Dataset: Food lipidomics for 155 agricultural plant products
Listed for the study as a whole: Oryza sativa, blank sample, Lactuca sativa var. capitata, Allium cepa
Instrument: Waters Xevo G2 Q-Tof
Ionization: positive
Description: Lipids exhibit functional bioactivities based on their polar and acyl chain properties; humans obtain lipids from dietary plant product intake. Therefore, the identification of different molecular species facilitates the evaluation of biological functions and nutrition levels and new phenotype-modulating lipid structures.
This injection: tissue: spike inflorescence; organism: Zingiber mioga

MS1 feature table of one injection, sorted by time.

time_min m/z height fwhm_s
11.96 714.4959 6.8e2 1
11.97 575.5006 4.1e2 3
11.97 716.5153 3.9e2 6
11.97 151.1241 3.4e2 1
11.97 301.2161 5.4e2 2
11.98 169.1389 7.5e2 3
11.98 1019.9797 4.2e2 3
11.99 190.9592 1.1e3 16
11.99 155.1185 6.3e2 1
11.99 188.9593 8.8e2 7
11.99 427.3688 4.5e2 2
11.99 171.1496 4.5e2 3
11.99 207.1583 4.2e2 2
11.99 1518.4455 3.5e2 9
11.99 129.1004 7.4e2 4
12.00 301.2098 5.8e2 1
12.00 718.5266 5.6e2 2
12.01 392.2826 8.4e2 1
12.01 279.1655 4.3e2 2
12.01 209.0807 3.7e2 3
12.01 714.5174 6.0e2 2
12.02 758.5746 4.9e2 4
12.02 285.2165 3.9e2 2
12.02 169.1304 5.5e2 2
12.02 183.1510 4.9e2 2
12.03 139.1252 5.7e2 3
12.03 128.1113 3.7e2 2
12.03 450.3477 3.6e2 3
12.05 714.5109 5.1e2 3
12.05 392.2880 4.7e2 2
12.05 301.2151 6.3e2 5
12.05 151.1232 3.7e2 4
12.06 279.1596 4.3e2 2
12.06 125.1072 8.3e2 1
12.07 207.1626 3.5e2 3
12.09 714.4973 5.1e2 2
12.09 198.1609 4.6e2 2
12.09 427.3709 3.8e2 2
12.09 114.0886 3.5e2 1
12.09 301.2177 4.9e2 6
12.09 142.1246 4.0e2 2
12.09 1517.4122 3.6e2 3
12.09 782.5709 3.7e2 1
12.10 199.1597 4.5e2 1
12.10 125.1059 4.0e2 3
12.10 190.9581 1.1e3 2
12.11 118.0876 6.1e2 2
12.11 302.2159 5.0e2 3
12.11 142.1209 3.9e2 2
12.12 758.5583 5.0e2 2
12.12 338.3413 3.9e2 3
12.13 139.1195 8.5e2 3
12.13 718.5378 4.6e2 3
12.13 171.1510 5.5e2 3
12.13 1044.9702 5.4e2 3
12.14 190.9506 4.8e2 2
12.14 692.5215 3.8e2 3
12.15 392.2859 5.8e2 5
12.15 1517.4791 4.0e2 2
12.15 716.5187 7.5e2 4
12.15 427.3809 6.9e2 6
12.15 758.5652 5.3e2 1
12.15 1517.4042 3.7e2 4
12.15 688.4937 3.6e2 2
12.16 301.2206 4.8e2 2
12.16 207.1578 4.4e2 4
12.17 111.0925 9.8e2 12
12.17 114.0939 4.3e2 5
12.17 450.3512 4.1e2 4
12.17 153.1280 3.8e2 2
12.18 155.1183 3.4e2 8
12.18 151.1266 3.9e2 2
12.18 392.2952 3.9e2 4
12.18 902.8072 4.2e2 2
12.19 183.1490 4.2e2 4
12.19 190.9597 8.6e2 3
12.19 167.0324 5.4e2 3
12.19 716.5257 4.5e2 3
12.19 183.1532 4.2e2 3
12.20 391.2838 1.6e3 4
12.20 170.1255 1.0e3 2
12.20 171.1355 5.2e2 2
12.20 130.0497 6.0e2 2
12.21 129.1022 7.6e2 3
12.21 756.5516 3.5e2 2
12.21 427.3767 6.3e2 2
12.21 688.4887 3.3e2 2
12.22 691.4917 3.5e2 2
12.22 673.4772 3.5e2 1
12.22 1389.3755 3.3e2 2
12.22 714.5078 7.8e2 3
12.23 183.1443 3.9e2 2
12.24 171.1471 5.9e2 4
12.24 158.1558 5.2e2 2
12.24 427.3665 4.7e2 3
12.24 137.1054 4.7e2 2
12.25 392.2817 4.8e2 5
12.25 155.1235 3.5e2 2
12.26 171.1507 6.8e2 5
12.26 125.1085 4.8e2 2
